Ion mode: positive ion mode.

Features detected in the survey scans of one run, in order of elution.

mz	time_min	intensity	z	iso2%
255.942	5.45	1.0e4	-	-
325.138	5.45	5.4e3	1	-
370.295	5.49	1.5e4	1	-
277.216	5.49	7.5e3	1	-
335.218	5.49	1.7e4	1	-
337.233	5.49	1.2e4	1	-
302.306	5.50	3.6e4	1	-
295.226	5.50	7.3e3	1	-
293.209	5.50	5.8e3	1	-
468.308	5.50	1.3e4	1	-
353.200	5.50	7.6e3	-	-
457.230	5.51	2.2e4	1	-
225.090	5.51	1.7e4	-	-
279.097	5.51	5.0e4	1	-
298.045	5.51	3.2e4	-	-
88.953	5.51	1.9e4	-	-
101.950	5.51	9.7e3	-	-
280.098	5.51	7.0e3	-	-
177.104	5.51	7.0e3	-	-
273.954	5.51	5.5e3	-	-
214.089	5.52	5.1e4	1	-
539.208	5.52	1.3e4	1	-
255.945	5.52	1.3e4	-	-
391.243	5.53	2.0e4	1	-
318.301	5.54	7.3e3	1	-
531.268	5.54	6.0e3	-	-
272.200	5.55	2.6e4	1	-
459.379	5.55	7.4e3	1	-
256.168	5.55	6.6e3	1	-
239.966	5.55	8.2e3	1	-
359.220	5.57	1.9e4	1	-
335.218	5.58	1.8e4	1	-
185.114	5.58	6.5e3	-	-
440.334	5.58	6.0e3	1	-
455.385	5.59	8.6e3	1	-
426.261	5.61	6.6e3	1	-
382.316	5.62	1.5e4	1	-
175.132	5.62	7.4e3	-	-
104.106	5.63	3.9e4	1	-
253.633	5.63	3.5e4	2	-
490.289	5.63	1.3e4	1	-
552.261	5.63	8.6e3	1	-
262.637	5.63	6.3e3	-	-
295.607	5.63	5.2e3	-	-
396.310	5.63	5.3e3	1	-
263.201	5.64	2.6e4	1	-
255.942	5.65	1.0e4	-	-
518.324	5.67	8.3e3	1	9
239.966	5.68	7.6e3	-	-
494.324	5.68	2.7e4	-	-
228.267	5.69	2.7e4	1	-
266.638	5.69	8.3e3	-	-
263.198	5.69	7.4e3	-	-
711.460	5.69	7.0e3	1	15
322.270	5.72	5.8e4	1	2
284.292	5.72	3.5e4	1	-
282.583	5.72	2.4e4	-	-
264.268	5.72	1.9e4	-	-
266.284	5.72	9.9e3	1	-
384.240	5.72	7.9e3	1	-
306.297	5.72	5.3e3	-	-
252.269	5.72	2.6e4	1	-
485.333	5.72	7.8e3	1	-
262.143	5.72	6.0e3	-	-
118.065	5.73	1.7e4	-	-
149.058	5.74	2.9e4	1	-
255.942	5.75	9.5e3	-	-
416.338	5.76	3.3e4	1	-
239.966	5.76	7.1e3	-	-
452.277	5.77	3.9e4	1	-
410.267	5.77	1.2e4	1	-
374.317	5.78	7.2e3	1	-
337.104	5.79	6.1e3	-	-
516.307	5.80	2.8e4	1	-
494.553	5.80	1.6e4	-	-
308.615	5.80	8.5e3	2	-
258.650	5.80	6.6e3	1	-
578.276	5.81	1.5e4	-	-
258.278	5.81	9.8e3	1	-
304.300	5.82	1.9e4	1	-
482.324	5.83	1.4e4	1	-
267.139	5.83	9.6e3	-	-
277.236	5.84	6.8e3	-	-
339.252	5.84	5.9e3	-	-
322.293	5.85	5.6e3	-	-
343.245	5.86	2.0e4	1	5
511.157	5.86	1.4e4	1	5
321.261	5.86	1.1e4	-	-
527.131	5.86	8.1e3	1	-
284.295	5.86	1.3e4	1	-
302.305	5.87	5.4e4	1	-
665.066	5.87	7.7e3	3	-
279.233	5.88	4.2e4	1	-
415.353	5.88	1.1e4	1	-
478.292	5.88	8.0e3	-	-
391.246	5.90	3.0e4	1	-
361.272	5.90	7.5e3	1	-
502.292	5.91	1.8e4	1	-
542.321	5.91	1.5e4	1	-
280.150	5.91	9.9e3	-	-
